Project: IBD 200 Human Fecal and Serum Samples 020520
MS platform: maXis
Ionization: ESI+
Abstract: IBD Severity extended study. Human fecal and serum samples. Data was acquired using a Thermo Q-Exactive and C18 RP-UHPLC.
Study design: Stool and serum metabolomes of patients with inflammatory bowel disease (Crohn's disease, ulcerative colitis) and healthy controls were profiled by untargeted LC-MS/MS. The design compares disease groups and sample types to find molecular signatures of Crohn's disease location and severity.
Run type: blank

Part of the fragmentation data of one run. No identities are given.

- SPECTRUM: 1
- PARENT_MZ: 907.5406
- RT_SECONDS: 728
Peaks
• 907.5292;100
• 283.0187;38
• 286.9893;29
• 808.5784;12
• 430.9133;10
• 226.9506;7
• 809.5884;7
• 837.6849;6
• 649.5215;5
• 651.5312;4
END

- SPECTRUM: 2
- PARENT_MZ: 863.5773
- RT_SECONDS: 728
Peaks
• 603.5355;100
• 604.5389;46
• 808.5808;40
• 809.5863;18
• 605.5417;16
• 226.9526;15
• 749.5107;12
• 146.9829;11
• 184.0733;10
• 283.0184;8
END

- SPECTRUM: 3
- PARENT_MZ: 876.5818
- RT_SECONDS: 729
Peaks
• 808.5832;100
• 809.5892;51
• 749.5093;23
• 810.5892;16
• 625.5203;11
• 750.5150;8
• 146.9811;6
• 226.9509;4
• 626.5197;4
• 811.5939;3
END

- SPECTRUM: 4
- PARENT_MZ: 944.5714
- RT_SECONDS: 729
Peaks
• 808.5822;100
• 809.5875;48
• 749.5112;16
• 810.5903;15
• 750.5129;8
• 226.9518;6
• 540.8918;4
• 625.5204;4
• 876.5745;4
• 336.9273;3
END

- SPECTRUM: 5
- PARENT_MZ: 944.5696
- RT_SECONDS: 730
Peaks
• 808.5842;100
• 809.5906;46
• 749.5078;16
• 810.5933;13
• 625.5212;7
• 750.5073;7
• 226.9520;5
• 626.5178;4
• 876.5679;3
• 811.6025;3
END

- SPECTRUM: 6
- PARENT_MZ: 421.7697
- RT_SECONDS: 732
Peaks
• 184.0736;100
• 86.0962;77
• 337.1675;67
• 335.1636;44
• 170.9956;36
• 338.1690;36
• 163.0141;36
• 334.1704;32
• 189.0037;28
• 203.0240;21
END

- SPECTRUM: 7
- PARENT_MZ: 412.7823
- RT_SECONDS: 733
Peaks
• 337.2050;100
• 319.1943;85
• 338.2085;24
• 320.1989;14
• 341.2366;11
• 163.0146;9
• 86.0969;9
• 359.2447;7
• 355.2143;6
• 323.2250;5
END

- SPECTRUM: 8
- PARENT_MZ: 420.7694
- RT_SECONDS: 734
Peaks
• 335.1672;100
• 336.1678;34
• 333.1489;29
• 86.0960;26
• 163.0155;23
• 321.2056;17
• 184.0729;15
• 339.2215;15
• 124.9992;13
• 337.1695;12
END

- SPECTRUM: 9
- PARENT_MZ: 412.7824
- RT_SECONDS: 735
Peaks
• 337.2044;100
• 319.1955;83
• 338.2084;19
• 320.1989;15
• 86.0963;11
• 124.9997;8
• 341.2351;8
• 323.2238;7
• 355.2161;7
• 163.0140;7
END

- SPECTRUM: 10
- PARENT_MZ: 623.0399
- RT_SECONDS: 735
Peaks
• 623.0319;100
• 540.0047;95
• 558.0139;27
• 477.9887;24
• 393.9718;18
• 455.9878;16
• 415.9719;15
• 475.9957;14
• 413.9734;10
• 214.9149;8
END
